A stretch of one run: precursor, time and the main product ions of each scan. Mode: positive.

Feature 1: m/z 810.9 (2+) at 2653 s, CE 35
308.2:3.71 421.4:2.22 439.3:2.64 456.3:2.33 538.4:4.20 666.1:17.55 667.2:2.27 679.9:50.54 680.5:36.91 722.7:20.97 727.6:5.39 728.4:4.61 736.4:100.00 737.0:79.49 787.9:18.14 788.6:15.92 793.3:11.49 794.1:5.14 801.6:7.99 994.5:7.35 1037.6:2.16 1065.5:11.59 1066.6:4.66 1164.5:29.17 1165.6:13.82 1166.7:3.03 1221.7:11.55 1222.6:9.05

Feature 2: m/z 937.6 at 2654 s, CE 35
354.3:22.39 595.7:20.57 612.4:57.42 613.8:39.92 782.4:100.00 920.1:48.80

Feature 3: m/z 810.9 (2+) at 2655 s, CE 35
666.0:12.15 680.1:40.19 681.0:3.87 722.5:10.67 723.3:3.40 727.7:5.14 736.1:2.66 736.7:100.00 788.1:14.29 789.1:3.29 793.2:5.80 794.0:5.18 994.4:3.62 995.4:2.60 1065.5:5.22 1066.3:2.47 1164.5:16.15 1165.6:7.47 1221.6:8.22 1222.6:5.26

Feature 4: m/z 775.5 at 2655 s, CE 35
291.2:2.11 353.3:3.01 387.6:4.73 405.4:4.76 479.3:2.61 497.4:5.53 555.5:2.00 557.6:2.19 595.6:5.81 611.6:7.43 613.6:100.00 615.8:4.81 625.8:3.13 629.6:2.12 637.5:2.40 655.8:4.46 679.4:9.73 693.3:2.63 697.6:3.27 701.8:14.62 703.2:2.53 703.9:3.57 706.6:2.02 721.4:21.69 739.6:24.04 757.4:51.81

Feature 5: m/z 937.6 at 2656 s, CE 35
577.2:15.64 595.6:100.00 882.9:22.36 900.9:58.06 918.8:23.52

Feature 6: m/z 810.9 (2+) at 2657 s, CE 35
308.3:4.21 421.3:2.82 456.3:2.38 538.1:2.35 555.3:2.04 666.1:16.59 666.9:4.90 680.1:65.23 681.0:12.89 722.6:17.90 727.7:6.92 728.5:2.15 736.4:100.00 737.0:71.24 788.1:26.29 789.0:7.83 793.2:7.16 793.9:5.18 801.4:3.51 994.5:6.02 1065.5:11.35 1066.6:3.91 1164.5:24.73 1165.7:12.70 1166.7:2.19 1221.6:9.72 1222.6:9.39

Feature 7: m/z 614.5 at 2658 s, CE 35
213.1:5.64 241.2:5.68 259.3:5.64 281.3:5.21 323.4:4.56 333.4:6.37 335.4:9.91 337.4:11.45 355.5:5.56 475.2:6.86 489.5:10.40 501.3:5.03 503.4:18.99 504.4:9.20 515.4:6.24 516.8:4.50 517.5:5.70 521.4:44.87 522.5:20.31 529.4:9.53 539.5:30.83 540.5:11.18 543.4:6.02 557.6:8.63 559.5:4.81 577.5:8.25 595.5:100.00 596.6:44.85

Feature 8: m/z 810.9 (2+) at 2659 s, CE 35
438.8:2.29 456.2:3.08 666.0:12.14 680.1:45.61 681.0:7.78 722.7:13.16 723.5:2.07 736.6:100.00 737.4:13.11 787.8:8.34 788.4:8.53 792.8:2.69 793.5:5.46 801.6:2.97 994.5:4.91 995.5:2.85 1065.5:8.18 1066.5:4.04 1164.5:13.75 1165.6:7.57 1221.6:4.97 1222.6:3.48

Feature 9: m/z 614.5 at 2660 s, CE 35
213.1:5.35 241.3:5.60 333.3:6.31 335.4:7.75 337.3:11.25 355.4:7.78 383.3:4.96 423.3:5.88 461.4:5.64 489.5:9.97 490.5:5.51 501.5:5.38 503.6:19.17 504.5:10.86 515.4:5.65 517.5:5.71 521.4:44.90 522.5:21.53 529.6:9.89 539.5:32.03 540.5:15.20 543.5:8.03 557.6:8.69 558.4:5.71 577.6:7.67 578.5:5.04 595.5:100.00 596.5:55.42

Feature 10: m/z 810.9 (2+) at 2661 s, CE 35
308.3:2.47 456.4:2.63 665.9:7.27 666.5:6.67 680.1:45.00 680.9:5.20 722.6:14.17 727.6:5.42 728.4:2.09 736.6:100.00 737.5:9.89 788.1:22.84 789.1:3.09 793.1:9.66 794.0:4.81 801.8:3.80 994.4:4.97 1065.5:6.05 1066.4:3.33 1164.5:18.73 1165.6:10.08 1221.6:6.98 1222.6:6.93

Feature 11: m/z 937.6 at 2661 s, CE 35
643.5:16.14 868.7:62.40 919.5:100.00

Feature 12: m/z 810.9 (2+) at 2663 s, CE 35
308.3:4.42 439.3:2.20 456.2:3.81 538.3:3.71 666.1:24.80 671.4:3.80 680.1:83.98 680.9:8.70 722.7:23.14 723.6:2.51 727.6:7.85 736.3:100.00 737.0:81.20 788.2:26.44 789.0:3.78 793.2:11.06 793.9:4.87 801.7:8.39 994.5:7.25 995.5:2.89 1065.4:13.40 1066.5:6.37 1164.5:28.32 1165.5:18.68 1166.6:3.00 1221.6:15.37 1222.6:7.91 1223.5:3.13

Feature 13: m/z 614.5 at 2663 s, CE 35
323.4:5.29 333.4:6.11 335.3:11.74 337.3:10.54 338.3:5.56 339.3:5.33 341.3:7.22 355.1:5.29 461.4:5.70 475.4:7.34 489.4:9.31 491.5:5.43 503.4:21.70 504.5:12.54 515.4:5.50 517.4:5.28 521.4:49.95 522.4:25.71 529.5:8.22 539.5:28.15 540.4:14.32 543.4:9.05 557.5:8.96 558.5:4.91 559.5:5.94 577.5:8.39 595.5:100.00 596.5:48.02

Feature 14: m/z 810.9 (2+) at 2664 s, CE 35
308.2:5.09 456.4:4.81 555.5:2.59 609.5:3.23 666.1:24.52 671.6:4.28 680.1:82.62 680.9:12.72 722.6:19.68 727.3:2.69 728.2:5.88 736.3:100.00 737.1:80.76 788.1:30.40 789.0:3.24 793.3:16.70 794.2:6.84 801.6:6.61 994.4:7.14 995.5:3.98 1065.5:11.16 1066.5:8.17 1164.5:28.98 1165.6:16.24 1166.6:3.04 1221.6:9.71 1222.7:5.65 1358.9:2.30

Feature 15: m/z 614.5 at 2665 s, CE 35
241.3:6.38 297.3:5.01 315.5:5.21 335.2:7.96 337.4:9.88 355.4:5.02 369.4:5.81 383.3:5.06 475.4:5.93 489.4:11.33 501.5:5.16 503.5:21.06 504.5:12.46 515.5:4.84 517.4:6.89 521.5:51.66 522.5:21.33 529.5:9.40 539.4:31.10 540.4:13.18 543.5:6.65 557.5:8.54 559.7:6.96 571.6:4.83 577.5:8.38 578.5:4.91 595.5:100.00 596.6:51.27

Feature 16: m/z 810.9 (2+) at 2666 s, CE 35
308.4:2.48 439.3:2.26 666.1:16.98 680.1:58.11 680.9:3.67 722.4:9.97 723.0:10.02 727.7:3.74 736.6:100.00 737.4:15.34 788.1:22.72 792.8:4.00 793.6:8.31 801.9:3.79 994.6:3.69 1065.5:10.10 1066.5:6.20 1164.6:19.02 1165.5:11.58 1166.6:2.58 1221.5:5.93 1358.8:2.28

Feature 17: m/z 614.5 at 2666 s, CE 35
283.2:5.36 295.4:4.80 331.3:5.10 333.4:6.71 335.3:6.88 337.3:9.36 341.5:5.89 355.4:5.54 383.5:4.55 475.4:6.65 489.4:9.61 503.5:21.50 504.5:8.76 517.5:5.19 521.4:49.17 522.6:20.37 529.4:8.60 530.4:4.63 539.4:30.62 540.5:11.85 543.4:9.01 557.3:8.93 558.4:5.16 559.4:4.85 577.5:10.28 578.5:4.92 595.4:100.00 596.5:50.83

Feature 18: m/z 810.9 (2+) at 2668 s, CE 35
308.3:3.42 456.3:3.52 538.2:2.50 665.7:3.67 666.3:23.33 680.1:86.67 680.9:8.70 722.6:19.68 727.8:8.03 736.3:100.00 737.0:75.29 780.5:2.09 787.9:17.22 788.6:18.68 793.2:14.37 794.0:5.59 801.7:3.88 994.5:6.88 995.6:2.17 1065.5:13.23 1066.6:6.16 1164.5:24.43 1165.5:13.57 1166.6:4.90 1182.4:2.63 1221.6:10.83 1222.7:4.56 1223.8:2.02

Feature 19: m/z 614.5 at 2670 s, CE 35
227.2:4.53 241.2:6.35 333.4:5.73 335.4:9.41 337.4:8.17 351.4:4.75 365.5:4.89 369.4:4.24 383.5:5.75 461.3:4.81 475.5:5.64 489.4:9.06 490.5:4.72 503.5:23.49 504.5:8.18 515.4:5.94 517.4:6.43 521.5:49.39 522.5:20.79 529.6:8.21 539.5:25.68 540.5:13.09 543.6:4.60 557.5:8.73 577.5:7.30 578.6:4.53 595.5:100.00 596.5:47.58

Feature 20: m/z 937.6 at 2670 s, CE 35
321.3:74.27 519.5:60.79 654.7:76.12 703.7:100.00 723.6:63.43 919.2:12.90

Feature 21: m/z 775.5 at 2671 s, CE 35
337.5:3.05 351.2:2.19 405.2:3.91 409.7:2.13 443.6:3.86 577.5:3.59 611.5:2.65 613.6:100.00 625.4:2.17 629.5:3.76 645.2:5.84 679.6:2.08 697.4:2.53 701.9:5.31 703.6:3.99 721.5:10.86 739.5:23.07 757.5:39.18 758.6:2.37

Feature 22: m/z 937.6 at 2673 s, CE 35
304.2:37.23 415.4:82.37 461.3:12.51 519.4:37.38 685.4:26.73 713.4:52.78 775.5:18.38 861.7:36.23 865.8:29.27 919.9:100.00 920.9:97.61

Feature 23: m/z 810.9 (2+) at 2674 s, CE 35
308.2:2.46 456.3:2.02 666.2:10.67 680.1:50.88 722.7:13.01 723.6:2.36 727.7:3.85 736.6:100.00 737.6:11.27 788.1:17.98 789.0:2.91 793.4:9.45 801.9:6.62 994.4:3.31 1065.5:6.73 1066.5:3.60 1164.5:19.85 1165.5:8.06 1221.5:8.01 1222.5:3.11

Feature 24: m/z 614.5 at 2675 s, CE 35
297.2:4.78 299.5:7.10 315.3:5.18 323.4:5.46 333.4:7.24 335.3:8.07 337.3:9.00 383.4:6.09 397.4:5.18 461.5:5.71 489.5:9.67 490.4:5.02 501.6:5.45 503.4:22.92 504.4:11.02 517.4:6.10 521.4:52.59 522.4:22.08 529.4:5.63 539.5:28.78 540.6:15.73 543.3:10.64 555.5:4.87 557.5:8.84 577.5:7.03 578.7:5.07 595.5:100.00 596.5:46.53

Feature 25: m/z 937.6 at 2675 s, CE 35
613.6:47.00 695.3:47.41 775.7:100.00

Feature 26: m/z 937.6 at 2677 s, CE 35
530.4:99.46 739.8:55.37 757.6:50.68 919.6:100.00

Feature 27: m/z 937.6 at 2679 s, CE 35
277.1:71.78 570.5:59.81 575.3:53.71 683.4:72.46 710.5:21.34 776.0:100.00

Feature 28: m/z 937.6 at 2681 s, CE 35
321.1:100.00 381.3:31.88 461.7:65.33 602.7:28.66 876.4:69.14 901.8:79.88

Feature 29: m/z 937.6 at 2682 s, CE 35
415.5:52.15 611.1:21.41 775.0:100.00 808.6:50.00 879.3:31.74 901.7:66.26

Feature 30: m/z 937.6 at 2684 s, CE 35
433.4:32.74 600.9:22.38 631.5:59.28 703.3:14.14 749.7:33.76 775.4:100.00

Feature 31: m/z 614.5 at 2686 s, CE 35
241.1:4.84 323.4:4.94 327.4:5.17 333.2:7.91 335.3:10.58 337.3:9.48 355.4:7.43 369.4:5.14 383.2:5.26 461.5:4.84 475.4:5.81 477.5:4.95 489.4:11.80 503.5:27.39 504.4:7.72 515.4:6.59 517.4:6.69 521.4:51.90 522.5:18.99 529.4:6.61 539.4:34.42 540.6:13.77 543.5:8.39 557.5:9.30 559.5:4.99 577.5:12.84 595.5:100.00 596.5:51.32

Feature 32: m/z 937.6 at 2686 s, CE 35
581.4:36.18 775.7:11.32 820.8:33.94 826.0:100.00 919.4:17.55 922.4:70.80

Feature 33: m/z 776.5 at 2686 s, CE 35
308.6:3.30 352.5:2.81 421.2:3.32 434.5:4.27 479.0:2.97 492.4:2.91 558.4:4.49 596.5:3.93 600.7:3.65 612.9:10.71 613.6:12.82 614.6:100.00 645.2:6.02 646.5:3.38 656.4:2.92 680.3:2.99 692.8:3.40 698.4:9.14 702.1:6.26 702.9:6.75 704.5:9.46 715.0:4.42 718.1:3.55 722.5:16.53 740.5:22.67 753.9:11.36 758.3:33.89 759.1:5.86

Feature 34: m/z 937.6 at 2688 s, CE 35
321.5:26.07 353.3:24.58 431.3:55.76 530.5:17.16 613.9:100.00 629.9:47.00 721.5:59.47

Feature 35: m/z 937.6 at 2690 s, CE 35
493.4:18.33 605.1:36.94 613.7:14.05 754.6:100.00 775.5:25.46 846.4:31.18

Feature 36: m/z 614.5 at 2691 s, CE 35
241.2:6.26 259.3:5.22 261.4:5.88 313.4:5.04 315.4:5.80 333.3:7.44 335.3:9.69 337.3:11.32 355.4:5.84 475.4:5.12 489.5:10.36 501.5:5.39 503.5:26.81 504.4:8.94 515.5:6.10 517.5:7.51 521.4:44.46 522.6:22.35 529.4:6.68 530.5:5.24 539.4:30.62 540.4:12.43 543.5:10.10 557.5:9.52 559.6:5.53 577.5:6.70 595.4:100.00 596.5:45.14

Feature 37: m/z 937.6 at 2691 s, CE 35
435.3:59.52 511.4:45.48 613.7:59.47 683.4:100.00 866.2:48.93

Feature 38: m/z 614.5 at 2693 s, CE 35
213.2:5.75 241.1:4.89 333.2:5.79 335.3:8.36 337.4:10.46 341.3:5.87 355.3:7.46 369.5:4.57 383.4:6.09 433.3:4.80 475.4:5.05 485.4:4.57 489.5:9.59 503.4:23.46 504.4:6.77 505.4:4.74 517.5:5.60 521.4:45.78 522.4:21.25 529.5:7.42 539.5:33.33 540.5:11.29 543.4:7.20 544.3:4.85 557.5:6.73 577.5:10.27 595.5:100.00 596.6:39.94

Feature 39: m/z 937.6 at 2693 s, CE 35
289.4:37.65 324.3:61.47 353.9:59.13 484.4:75.29 521.4:21.31 613.5:10.03 775.6:37.89 895.9:100.00

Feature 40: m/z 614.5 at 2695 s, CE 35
241.3:5.35 259.3:5.29 299.3:5.04 313.3:4.66 327.5:4.93 333.3:6.92 335.3:10.02 337.3:9.47 341.2:5.95 355.4:5.43 365.4:5.36 475.4:4.93 489.5:8.06 503.4:22.88 504.4:10.80 515.6:7.50 521.5:47.14 522.4:21.28 529.5:7.62 539.5:27.12 540.5:15.66 543.5:6.45 557.5:7.75 558.5:4.71 559.6:5.24 577.5:9.34 595.4:100.00 596.5:46.04

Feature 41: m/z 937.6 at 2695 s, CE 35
351.9:24.66 431.3:28.54 580.3:35.72 614.0:37.43 627.4:10.83 655.5:100.00 679.3:20.06 769.3:15.59

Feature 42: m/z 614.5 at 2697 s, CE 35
199.2:5.43 213.3:4.77 241.2:5.22 315.3:4.56 323.4:4.54 329.3:4.71 333.4:7.09 335.3:9.20 337.3:12.84 475.3:7.15 476.3:4.57 477.5:4.57 489.4:11.18 491.4:5.77 503.5:22.14 504.4:12.37 517.5:5.51 521.4:58.59 522.5:22.28 529.4:6.99 539.5:29.66 540.6:13.59 543.4:9.55 557.4:10.39 559.4:5.33 577.5:9.25 595.4:100.00 596.6:40.43

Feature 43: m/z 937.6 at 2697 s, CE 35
381.3:54.54 417.5:51.90 455.4:22.47 493.5:44.43 571.8:27.17 640.8:30.44 717.2:13.39 775.5:49.98 826.9:36.35 890.1:100.00 909.5:33.98

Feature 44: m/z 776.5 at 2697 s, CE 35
342.5:4.27 456.7:5.22 479.5:5.86 596.4:6.65 606.1:3.42 610.5:3.87 611.6:3.65 613.6:14.98 614.7:100.00 620.5:3.07 645.6:9.53 655.4:5.05 657.2:6.35 662.8:3.64 684.8:3.02 688.1:5.87 692.5:2.89 693.8:8.30 698.5:11.29 702.2:21.83 703.0:10.32 704.6:7.52 722.6:17.70 740.5:25.63 754.1:6.40 758.0:17.42 758.6:37.50 759.5:6.10

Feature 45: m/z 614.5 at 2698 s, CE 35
241.3:5.33 297.3:4.53 309.4:4.68 317.3:4.55 327.5:6.05 335.4:9.75 337.5:6.76 341.5:4.73 373.4:4.50 397.4:5.11 457.3:4.54 461.4:5.67 475.4:6.49 489.4:12.16 503.4:18.25 504.4:7.51 515.5:5.14 517.6:5.89 521.5:46.09 522.5:21.98 529.6:6.37 539.4:30.91 540.5:12.73 543.4:10.19 557.5:8.84 577.5:7.51 595.4:100.00 596.5:42.38

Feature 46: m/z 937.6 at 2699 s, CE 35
447.6:17.26 602.3:65.58 613.6:41.92 637.6:24.90 775.6:100.00 918.5:12.35

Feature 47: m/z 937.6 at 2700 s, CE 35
288.2:11.90 319.5:29.00 383.5:19.08 458.2:16.92 459.1:17.04 620.6:88.62 624.3:43.48 768.9:25.24 775.6:39.11 807.3:91.70 914.8:41.41 919.4:100.00

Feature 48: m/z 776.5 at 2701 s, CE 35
279.3:2.88 300.9:3.14 350.9:5.22 363.4:3.25 436.2:2.93 479.1:3.43 522.6:3.29 530.9:3.26 559.7:3.81 594.2:4.88 595.3:4.65 596.4:4.60 612.7:3.36 613.7:43.60 614.6:100.00 616.6:3.52 626.3:3.07 636.9:5.38 645.6:8.26 698.4:4.70 702.1:25.07 702.9:10.24 722.4:31.35 740.5:9.60 753.4:9.55 758.0:8.20 758.6:22.39 767.1:3.97

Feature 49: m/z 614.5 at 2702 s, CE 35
213.2:5.06 241.3:6.27 269.2:4.59 333.3:6.81 335.4:7.60 337.3:13.06 341.4:5.04 351.4:5.37 369.4:5.61 397.4:5.91 489.4:11.95 503.4:24.87 504.5:7.50 515.4:5.03 517.5:6.47 521.4:53.76 522.6:20.13 525.4:4.60 529.4:9.10 531.6:4.77 539.5:30.03 540.4:12.29 543.3:6.85 557.5:10.02 559.5:5.45 577.5:8.23 595.5:100.00 596.5:38.31

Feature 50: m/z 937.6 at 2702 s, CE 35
509.2:33.42 557.5:39.62 775.2:100.00

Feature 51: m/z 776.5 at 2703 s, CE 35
335.3:3.99 336.3:2.81 353.4:4.56 364.4:6.56 405.3:7.06 468.5:2.80 530.6:3.66 560.5:3.34 596.8:3.55 614.4:100.00 627.6:2.66 631.4:3.00 633.3:2.86 645.6:30.64 646.4:3.48 654.6:2.77 656.6:5.51 668.4:4.54 677.1:2.87 680.3:5.93 681.5:3.18 702.1:13.42 703.0:6.42 704.3:4.23 710.6:3.61 722.4:16.11 740.6:28.32 758.3:41.09

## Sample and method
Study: Comparison of leaf metabolites among spinach varieties 2
